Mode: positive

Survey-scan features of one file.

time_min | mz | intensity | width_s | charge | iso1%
11.31 | 275.206 | 1.2e1 | 4 | - | -
11.31 | 223.992 | 9.1e0 | 6 | - | -
11.31 | 159.967 | 8.1e0 | 4 | - | -
11.32 | 507.269 | 4.4e1 | 16 | 1 | 42
11.33 | 337.280 | 3.5e1 | 4 | - | -
11.33 | 488.250 | 3.4e1 | 18 | - | -
11.33 | 354.274 | 3.2e1 | 5 | - | -
11.33 | 560.183 | 1.6e1 | 2 | - | -
11.33 | 574.279 | 7.1e0 | 7 | - | -
11.34 | 489.255 | 4.1e1 | 4 | - | -
11.35 | 396.327 | 8.1e0 | 5 | - | -
11.36 | 158.967 | 3.7e1 | 12 | - | -
11.37 | 101.075 | 1.1e1 | 4 | - | -
11.37 | 145.948 | 7.1e0 | 2 | - | -
11.37 | 480.297 | 4.7e1 | 6 | - | -
11.37 | 130.969 | 1.5e1 | 4 | - | -
11.38 | 633.197 | 3.4e1 | 6 | - | -
11.38 | 275.201 | 2.1e1 | 5 | - | -
11.38 | 561.179 | 1.6e1 | 4 | - | -
11.38 | 548.303 | 8.1e0 | 3 | - | -
11.39 | 580.285 | 4.5e1 | 3 | - | -
11.39 | 293.217 | 1.4e1 | 5 | - | -
11.40 | 542.325 | 2.3e1 | 5 | - | -
11.40 | 401.298 | 1.0e1 | 5 | - | -
11.40 | 144.990 | 7.6e0 | 4 | - | -
11.41 | 452.245 | 4.9e1 | 9 | - | -
11.41 | 336.259 | 4.1e1 | 8 | - | -
11.41 | 112.962 | 9.1e0 | 11 | - | -
11.42 | 110.020 | 3.2e1 | 20 | - | -
11.42 | 259.201 | 1.4e1 | 4 | - | -
11.42 | 502.326 | 8.1e0 | 5 | - | -
11.42 | 617.237 | 1.1e1 | 3 | - | -
11.43 | 637.200 | 1.8e1 | 11 | - | -
11.43 | 113.015 | 1.2e1 | 4 | - | -
11.43 | 545.783 | 9.1e0 | 5 | - | -
11.43 | 159.963 | 7.1e0 | 5 | - | -
11.44 | 511.262 | 2.6e1 | 4 | - | -
11.44 | 619.261 | 2.5e1 | 4 | - | -
11.44 | 309.219 | 1.1e1 | 4 | - | -
11.44 | 1052.627 | 1.0e1 | 3 | - | -
11.44 | 279.238 | 9.0e0 | 5 | - | -
11.44 | 543.782 | 7.1e0 | 3 | - | -
11.45 | 469.233 | 4.2e1 | 13 | - | -
11.45 | 115.968 | 2.1e1 | 7 | - | -
11.45 | 598.321 | 8.2e0 | 4 | - | -
11.45 | 506.260 | 8.1e0 | 5 | - | -
11.46 | 497.312 | 5.6e1 | 9 | - | -
11.46 | 568.227 | 3.2e1 | 9 | - | -
11.46 | 355.282 | 2.2e1 | 6 | - | -
11.46 | 596.306 | 1.8e1 | 6 | - | -
11.46 | 201.013 | 1.0e1 | 4 | - | -
11.46 | 454.237 | 8.7e0 | 5 | - | -
11.47 | 113.020 | 1.4e1 | 8 | - | -
11.47 | 334.246 | 1.3e1 | 8 | - | -
11.48 | 141.966 | 5.1e1 | 4 | - | -
11.48 | 569.238 | 3.6e1 | 5 | - | -
11.48 | 139.991 | 2.9e1 | 4 | - | -
11.48 | 581.290 | 2.2e1 | 3 | - | -
11.48 | 112.520 | 1.9e1 | 25 | - | -
11.48 | 598.302 | 1.9e1 | 3 | - | -
11.48 | 338.289 | 1.8e1 | 7 | - | -
11.48 | 460.284 | 1.2e1 | 6 | - | -
11.50 | 523.290 | 4.0e1 | 12 | - | -
11.50 | 158.964 | 3.4e1 | 21 | - | -
11.50 | 243.215 | 1.9e1 | 6 | - | -
11.50 | 527.239 | 1.7e1 | 3 | - | -
11.51 | 143.960 | 1.8e1 | 3 | - | -
11.51 | 141.000 | 1.6e1 | 8 | - | -
11.52 | 115.965 | 2.2e1 | 13 | - | -
11.53 | 141.963 | 5.5e1 | 3 | - | -
11.53 | 533.357 | 2.0e1 | 5 | - | -
11.53 | 498.312 | 1.8e1 | 4 | - | -
11.53 | 156.990 | 8.1e0 | 6 | - | -
11.53 | 515.321 | 2.2e1 | 4 | - | -
11.55 | 269.174 | 1.2e1 | 7 | - | -
11.55 | 100.016 | 1.0e1 | 6 | - | -
11.57 | 563.189 | 1.1e1 | 4 | - | -
11.57 | 508.278 | 1.0e1 | 3 | - | -
11.57 | 501.281 | 8.1e0 | 4 | - | -
11.57 | 553.269 | 7.1e0 | 5 | - | -
11.58 | 333.242 | 4.4e1 | 4 | - | -
11.59 | 568.222 | 2.0e1 | 8 | - | -
11.59 | 355.286 | 1.0e1 | 2 | - | -
11.60 | 633.189 | 1.2e1 | 5 | - | -
11.61 | 635.202 | 1.5e1 | 8 | - | -
11.61 | 559.191 | 1.2e1 | 3 | - | -
11.61 | 102.096 | 7.1e0 | 8 | - | -
11.62 | 532.352 | 3.5e1 | 3 | - | -
11.62 | 130.969 | 1.5e1 | 7 | - | -
11.62 | 280.241 | 1.4e1 | 4 | - | -
11.62 | 287.631 | 1.4e1 | 4 | - | -
11.62 | 169.985 | 9.1e0 | 5 | - | -
11.63 | 333.248 | 3.9e1 | 4 | - | -
11.64 | 139.989 | 2.9e1 | 8 | - | -
11.64 | 470.236 | 9.8e0 | 5 | - | -
11.65 | 537.305 | 5.4e1 | 13 | - | -
11.65 | 507.270 | 4.1e1 | 8 | - | -
11.65 | 128.955 | 2.3e1 | 14 | - | -
11.65 | 490.248 | 1.1e1 | 4 | - | -
11.66 | 471.237 | 1.9e1 | 7 | - | -
11.66 | 633.173 | 1.1e1 | 7 | - | -
11.66 | 101.508 | 8.1e0 | 10 | - | -
11.68 | 163.994 | 7.1e0 | 4 | - | -
11.70 | 336.266 | 4.9e1 | 11 | - | -
11.70 | 111.982 | 9.7e0 | 5 | - | -
11.70 | 489.259 | 4.9e1 | 16 | 1 | 41
11.70 | 537.294 | 3.7e1 | 5 | - | -
11.70 | 113.018 | 1.4e1 | 13 | - | -
11.70 | 159.973 | 1.0e1 | 5 | - | -
11.71 | 580.291 | 2.0e1 | 6 | - | -
11.71 | 569.223 | 1.3e1 | 2 | - | -
11.71 | 117.965 | 8.1e0 | 4 | - | -
11.72 | 532.352 | 3.0e1 | 8 | - | -
11.72 | 138.977 | 1.1e1 | 2 | - | -
11.73 | 496.339 | 3.8e1 | 4 | - | -
11.74 | 261.225 | 4.7e1 | 10 | - | -
11.74 | 479.305 | 9.1e0 | 3 | - | -
11.76 | 489.265 | 4.2e1 | 5 | - | -
11.76 | 158.004 | 7.1e0 | 4 | - | -
11.77 | 102.092 | 1.4e1 | 4 | - | -
11.77 | 144.983 | 8.1e0 | 3 | - | -
11.78 | 158.960 | 3.3e1 | 4 | - | -
11.78 | 598.299 | 1.2e1 | 6 | - | -
11.79 | 434.242 | 1.5e1 | 7 | - | -
11.79 | 619.272 | 1.1e1 | 7 | - | -
11.79 | 137.969 | 8.1e0 | 6 | - | -
11.79 | 503.347 | 7.1e0 | 4 | - | -
11.80 | 143.964 | 3.1e1 | 9 | - | -
11.80 | 336.261 | 2.7e1 | 5 | - | -
11.80 | 415.224 | 1.6e1 | 4 | - | -
11.80 | 100.012 | 1.1e1 | 12 | - | -
11.80 | 138.982 | 1.0e1 | 5 | - | -
11.80 | 561.180 | 9.1e0 | 3 | - | -
11.80 | 487.152 | 9.1e0 | 4 | - | -
11.81 | 139.993 | 4.3e1 | 11 | - | -
11.81 | 184.985 | 3.6e1 | 5 | - | -
11.81 | 496.338 | 3.3e1 | 7 | - | -
11.81 | 158.965 | 3.4e1 | 11 | - | -
11.81 | 597.303 | 3.2e1 | 9 | - | -
11.82 | 586.449 | 1.1e1 | 5 | - | -
11.83 | 113.015 | 1.4e1 | 3 | - | -
11.84 | 184.993 | 2.8e1 | 3 | - | -
11.84 | 117.961 | 1.1e1 | 4 | - | -
11.84 | 185.998 | 9.1e0 | 5 | - | -
11.85 | 433.235 | 5.0e1 | 9 | - | -
11.85 | 337.275 | 4.8e1 | 4 | - | -
11.85 | 101.015 | 8.1e0 | 3 | - | -
11.86 | 489.146 | 1.2e1 | 4 | - | -
11.86 | 617.460 | 1.1e1 | 6 | - | -
11.86 | 100.008 | 7.1e0 | 9 | - | -
11.86 | 573.428 | 1.7e1 | 5 | - | -
11.86 | 497.340 | 1.3e1 | 5 | - | -
11.86 | 159.974 | 8.1e0 | 5 | - | -
11.87 | 572.438 | 3.3e1 | 8 | - | -
11.87 | 140.998 | 2.0e1 | 5 | - | -
11.89 | 322.301 | 2.7e1 | 3 | - | -
11.89 | 184.988 | 2.3e1 | 4 | - | -
11.89 | 130.969 | 1.3e1 | 9 | - | -
11.90 | 139.991 | 4.9e1 | 13 | - | -
11.90 | 555.405 | 8.1e0 | 5 | - | -
11.91 | 522.278 | 5.6e1 | 11 | - | -
11.91 | 498.396 | 4.9e1 | 7 | - | -
11.91 | 467.358 | 3.8e1 | 3 | - | -
11.91 | 381.339 | 3.6e1 | 7 | - | -
11.91 | 533.357 | 2.2e1 | 5 | - | -
11.92 | 485.387 | 3.8e1 | 13 | - | -
11.92 | 113.015 | 1.4e1 | 3 | - | -
11.93 | 468.383 | 4.3e1 | 3 | - | -
11.93 | 511.375 | 1.7e1 | 8 | - | -
11.93 | 223.994 | 1.1e1 | 9 | - | -
11.93 | 158.002 | 1.0e1 | 9 | - | -
11.93 | 482.393 | 9.1e0 | 5 | - | -
11.94 | 511.386 | 2.0e1 | 12 | - | -
11.94 | 597.306 | 1.9e1 | 5 | - | -
11.94 | 110.524 | 8.1e0 | 4 | - | -
11.94 | 101.077 | 8.1e0 | 7 | - | -
11.95 | 352.309 | 2.7e1 | 6 | - | -
11.95 | 115.968 | 1.9e1 | 4 | - | -
11.95 | 556.442 | 9.1e0 | 3 | - | -
11.96 | 358.264 | 3.4e1 | 7 | - | -
11.96 | 425.361 | 2.5e1 | 10 | - | -
11.97 | 371.279 | 2.6e1 | 9 | - | -
11.97 | 402.297 | 4.6e1 | 8 | - | -
11.97 | 393.327 | 3.0e1 | 4 | - | -
11.97 | 292.260 | 1.4e1 | 8 | - | -
11.98 | 154.996 | 2.1e1 | 6 | - | -
11.99 | 579.291 | 5.5e1 | 17 | - | -
11.99 | 411.351 | 3.0e1 | 5 | - | -
11.99 | 128.956 | 1.9e1 | 6 | - | -
12.00 | 433.237 | 4.9e1 | 7 | - | -
12.00 | 441.366 | 3.4e1 | 6 | - | -
12.00 | 469.393 | 1.9e1 | 3 | - | -
12.01 | 158.969 | 2.8e1 | 5 | - | -
12.01 | 459.338 | 2.5e1 | 4 | - | -
12.01 | 117.962 | 8.1e0 | 5 | - | -
12.02 | 507.270 | 1.7e1 | 5 | - | -
12.02 | 573.445 | 1.0e1 | 4 | - | -
12.02 | 115.969 | 2.5e1 | 3 | - | -
12.02 | 597.290 | 2.5e1 | 7 | - | -
12.02 | 128.956 | 1.9e1 | 6 | - | -
12.03 | 182.972 | 2.7e1 | 12 | - | -
12.03 | 529.410 | 1.5e1 | 5 | - | -
12.03 | 155.002 | 1.0e1 | 6 | - | -
12.04 | 313.245 | 4.3e1 | 7 | - | -
12.05 | 113.016 | 1.8e1 | 4 | - | -
12.05 | 305.273 | 1.4e1 | 9 | - | -
12.05 | 297.148 | 8.1e0 | 4 | - | -
12.06 | 423.332 | 4.2e1 | 3 | - | -
12.06 | 243.891 | 1.5e1 | 5 | - | -
12.07 | 352.306 | 2.2e1 | 4 | - | -
12.07 | 140.999 | 1.7e1 | 5 | - | -
12.08 | 459.333 | 3.2e1 | 7 | - | -
12.08 | 532.377 | 2.5e1 | 5 | - | -
12.08 | 397.339 | 1.7e1 | 7 | - | -
12.08 | 261.228 | 1.7e1 | 9 | - | -
12.08 | 577.395 | 1.4e1 | 4 | - | -
12.09 | 529.404 | 1.9e1 | 4 | - | -
12.10 | 113.967 | 3.8e1 | 54 | - | -
12.10 | 572.437 | 2.3e1 | 4 | - | -
12.10 | 438.376 | 2.1e1 | 4 | - | -
12.11 | 130.971 | 1.3e1 | 9 | - | -
12.12 | 371.282 | 4.4e1 | 4 | - | -
12.12 | 184.987 | 3.2e1 | 5 | - | -
12.13 | 139.989 | 4.1e1 | 9 | - | -
12.13 | 128.954 | 1.9e1 | 15 | - | -
12.13 | 145.963 | 1.1e1 | 2 | - | -
12.13 | 139.993 | 4.4e1 | 4 | - | -
12.13 | 511.377 | 1.1e1 | 5 | - | -
12.14 | 523.356 | 5.0e1 | 10 | - | -
12.14 | 433.237 | 3.7e1 | 15 | - | -
12.14 | 402.291 | 2.7e1 | 5 | - | -
12.15 | 327.256 | 1.9e1 | 3 | - | -
12.15 | 415.212 | 1.7e1 | 4 | - | -
12.15 | 314.236 | 1.3e1 | 4 | - | -
12.16 | 178.989 | 9.7e0 | 5 | - | -
12.17 | 454.382 | 5.5e1 | 3 | - | -
12.17 | 371.276 | 4.8e1 | 16 | - | -
12.17 | 313.239 | 4.1e1 | 10 | - | -
12.17 | 485.379 | 2.6e1 | 4 | - | -
12.17 | 416.317 | 1.6e1 | 5 | - | -
12.17 | 102.092 | 1.1e1 | 2 | - | -
12.17 | 395.367 | 9.5e0 | 3 | - | -
12.19 | 349.301 | 5.0e1 | 5 | - | -
12.19 | 423.337 | 4.6e1 | 8 | - | -
12.19 | 393.320 | 2.7e1 | 4 | - | -
12.19 | 367.323 | 2.1e1 | 8 | - | -
12.19 | 100.010 | 1.4e1 | 9 | - | -
12.19 | 154.995 | 1.3e1 | 4 | - | -
12.19 | 115.965 | 2.7e1 | 9 | - | -
12.19 | 597.307 | 1.8e1 | 3 | 1 | 50
12.20 | 415.306 | 4.6e1 | 6 | - | -
12.21 | 352.313 | 2.6e1 | 4 | - | -
12.21 | 101.511 | 9.1e0 | 4 | - | -
12.22 | 349.295 | 3.7e1 | 4 | - | -
12.22 | 184.993 | 3.1e1 | 7 | - | -
12.22 | 459.335 | 2.5e1 | 6 | - | -
12.22 | 241.887 | 1.6e1 | 5 | - | -
12.22 | 415.214 | 1.4e1 | 5 | - | -
12.22 | 111.982 | 1.3e1 | 6 | - | -
12.23 | 182.965 | 2.5e1 | 4 | - | -
12.23 | 576.408 | 9.1e0 | 4 | - | -
12.24 | 113.020 | 1.8e1 | 6 | - | -
12.24 | 101.072 | 9.1e0 | 4 | - | -
12.25 | 158.970 | 3.1e1 | 5 | - | -
12.25 | 305.273 | 2.3e1 | 6 | - | -
12.26 | 394.343 | 2.6e1 | 7 | - | -
12.26 | 327.258 | 2.2e1 | 6 | - | -
12.26 | 112.522 | 2.2e1 | 5 | - | -
12.27 | 579.288 | 2.9e1 | 3 | - | -
12.27 | 393.314 | 1.8e1 | 5 | - | -
12.28 | 438.373 | 1.6e1 | 5 | - | -
12.28 | 102.089 | 8.1e0 | 6 | - | -
12.29 | 335.261 | 3.7e1 | 4 | - | -
12.29 | 371.284 | 3.6e1 | 3 | - | -
12.29 | 158.964 | 3.4e1 | 18 | - | -
12.30 | 100.015 | 1.2e1 | 8 | - | -
12.30 | 143.962 | 3.2e1 | 22 | - | -
12.30 | 140.959 | 9.3e0 | 6 | - | -
12.31 | 600.459 | 1.7e1 | 5 | - | -
12.32 | 579.297 | 3.9e1 | 4 | - | -
12.32 | 393.321 | 2.0e1 | 2 | - | -
12.32 | 111.975 | 9.1e0 | 3 | - | -
12.35 | 142.991 | 1.1e1 | 9 | - | -
12.35 | 480.313 | 2.8e1 | 8 | - | -
12.35 | 557.432 | 9.1e0 | 3 | - | -
12.35 | 102.095 | 9.1e0 | 9 | - | -
12.37 | 415.315 | 1.9e1 | 4 | - | -
12.37 | 600.472 | 1.9e1 | 4 | - | -
12.38 | 433.245 | 2.1e1 | 7 | - | -
12.38 | 128.956 | 1.5e1 | 4 | - | -
12.38 | 130.967 | 1.4e1 | 5 | - | -
12.39 | 145.959 | 1.7e1 | 12 | - | -
12.39 | 101.074 | 1.5e1 | 2 | - | -
12.39 | 137.971 | 1.5e1 | 4 | - | -
12.39 | 269.224 | 9.1e0 | 3 | - | -
12.40 | 100.012 | 9.1e0 | 4 | - | -
12.41 | 184.986 | 3.5e1 | 7 | - | -
12.41 | 223.987 | 2.0e1 | 4 | - | -
12.41 | 480.305 | 2.4e1 | 5 | - | -
12.42 | 556.439 | 2.8e1 | 12 | - | -
12.43 | 468.393 | 1.7e1 | 4 | - | -
12.43 | 100.960 | 9.2e0 | 4 | - | -
12.43 | 149.018 | 9.1e0 | 3 | - | -
12.44 | 561.382 | 1.1e1 | 5 | 1 | 40
12.45 | 158.972 | 2.1e1 | 5 | - | -
12.46 | 182.977 | 2.8e1 | 4 | - | -
12.47 | 184.988 | 4.1e1 | 9 | - | -
12.47 | 556.451 | 3.5e1 | 5 | - | -
12.47 | 241.892 | 1.7e1 | 3 | - | -
12.47 | 243.890 | 1.5e1 | 8 | - | -
12.47 | 145.956 | 1.4e1 | 3 | - | -
12.47 | 102.093 | 7.8e0 | 6 | - | -
12.50 | 115.967 | 3.0e1 | 13 | - | -
12.50 | 245.889 | 8.1e0 | 7 | - | -
12.51 | 523.352 | 4.3e1 | 5 | - | -
12.51 | 137.969 | 1.4e1 | 7 | - | -
12.52 | 518.376 | 9.1e0 | 5 | - | -
12.53 | 512.421 | 4.3e1 | 6 | - | -
12.53 | 482.395 | 1.4e1 | 5 | - | -
12.53 | 124.963 | 8.1e0 | 10 | - | -
12.54 | 101.072 | 1.2e1 | 3 | - | -
12.57 | 117.961 | 1.1e1 | 6 | - | -
12.57 | 644.473 | 9.1e0 | 3 | - | -
12.57 | 513.430 | 2.0e1 | 7 | - | -
12.58 | 149.024 | 2.4e1 | 7 | - | -
12.58 | 140.951 | 1.1e1 | 4 | - | -
12.59 | 512.410 | 4.7e1 | 4 | - | -
12.59 | 468.397 | 4.3e1 | 5 | - | -
12.59 | 243.885 | 1.5e1 | 4 | - | -
12.60 | 145.960 | 1.6e1 | 6 | - | -
12.61 | 241.887 | 2.0e1 | 11 | - | -
12.61 | 223.995 | 1.5e1 | 4 | - | -
12.61 | 112.967 | 1.1e1 | 3 | - | -
12.62 | 556.450 | 2.6e1 | 4 | - | -
12.62 | 438.387 | 1.8e1 | 5 | - | -
12.62 | 101.068 | 1.3e1 | 3 | - | -
12.62 | 301.153 | 1.1e1 | 5 | - | -
12.63 | 144.991 | 1.2e1 | 7 | - | -
12.63 | 205.081 | 8.3e0 | 3 | - | -
12.64 | 143.962 | 3.9e1 | 11 | - | -
12.64 | 101.510 | 8.1e0 | 10 | - | -
12.65 | 113.017 | 2.3e1 | 30 | - | -
12.65 | 284.910 | 8.1e0 | 8 | - | -
12.67 | 113.968 | 3.6e1 | 10 | - | -
12.68 | 140.995 | 2.7e1 | 8 | - | -
12.70 | 451.367 | 2.7e1 | 11 | - | -
12.70 | 128.955 | 1.6e1 | 9 | - | -
12.70 | 114.017 | 9.1e0 | 3 | - | -
12.70 | 539.428 | 9.1e0 | 4 | - | -
12.71 | 512.417 | 5.3e1 | 9 | - | -
12.71 | 140.999 | 2.1e1 | 5 | - | -
12.72 | 433.231 | 1.2e1 | 2 | - | -
12.73 | 101.075 | 1.4e1 | 7 | - | -
12.73 | 513.405 | 1.3e1 | 5 | - | -
12.74 | 182.972 | 2.9e1 | 6 | - | -
12.74 | 565.203 | 1.3e1 | 4 | - | -
12.74 | 424.371 | 3.6e1 | 3 | - | -
12.74 | 452.395 | 2.1e1 | 5 | - | -
12.74 | 482.401 | 1.9e1 | 7 | - | -
12.75 | 407.336 | 3.4e1 | 14 | - | -
12.75 | 142.990 | 9.1e0 | 3 | - | -
12.76 | 491.277 | 2.3e1 | 5 | - | -
12.76 | 100.959 | 7.1e0 | 6 | - | -
12.77 | 385.297 | 3.8e1 | 8 | - | -
12.77 | 509.278 | 3.4e1 | 9 | - | -
12.77 | 562.186 | 1.1e1 | 4 | - | -
12.78 | 438.370 | 1.7e1 | 11 | - | -
12.78 | 142.995 | 8.8e0 | 4 | - | -
12.79 | 517.367 | 2.0e1 | 6 | - | -
12.79 | 394.348 | 1.5e1 | 4 | - | -
12.81 | 143.960 | 3.9e1 | 5 | - | -
12.82 | 430.314 | 2.1e1 | 4 | - | -
12.82 | 156.985 | 8.1e0 | 6 | - | -
12.83 | 140.996 | 3.4e1 | 8 | - | -
12.84 | 658.524 | 1.0e1 | 6 | - | -
12.85 | 140.954 | 8.6e0 | 3 | - | -
12.86 | 139.991 | 5.3e1 | 20 | - | -
12.86 | 313.916 | 9.1e0 | 5 | - | -
12.87 | 101.509 | 1.1e1 | 6 | - | -
12.88 | 408.367 | 2.8e1 | 5 | - | -
12.88 | 201.006 | 9.7e0 | 4 | - | -
12.89 | 184.989 | 4.2e1 | 27 | - | -
12.89 | 386.301 | 1.7e1 | 3 | - | -
12.89 | 614.484 | 1.3e1 | 5 | - | -
12.90 | 113.968 | 3.3e1 | 13 | - | -
12.90 | 394.354 | 2.0e1 | 4 | - | -
12.90 | 334.307 | 1.7e1 | 6 | - | -
12.90 | 491.287 | 1.4e1 | 6 | - | -
12.91 | 473.331 | 2.7e1 | 5 | - | -
12.91 | 165.990 | 1.7e1 | 5 | - | -
12.91 | 425.366 | 8.1e0 | 5 | - | -
12.93 | 429.321 | 4.8e1 | 11 | 1 | 26
12.93 | 143.967 | 3.7e1 | 4 | - | -
12.93 | 341.268 | 1.9e1 | 12 | - | -
12.93 | 102.092 | 9.1e0 | 4 | - | -
12.94 | 110.020 | 3.6e1 | 53 | - | -
12.96 | 141.003 | 2.4e1 | 5 | - | -
12.96 | 350.335 | 1.7e1 | 5 | - | -
12.96 | 137.968 | 1.2e1 | 6 | - | -
12.97 | 141.964 | 5.5e1 | 4 | 1 | 10
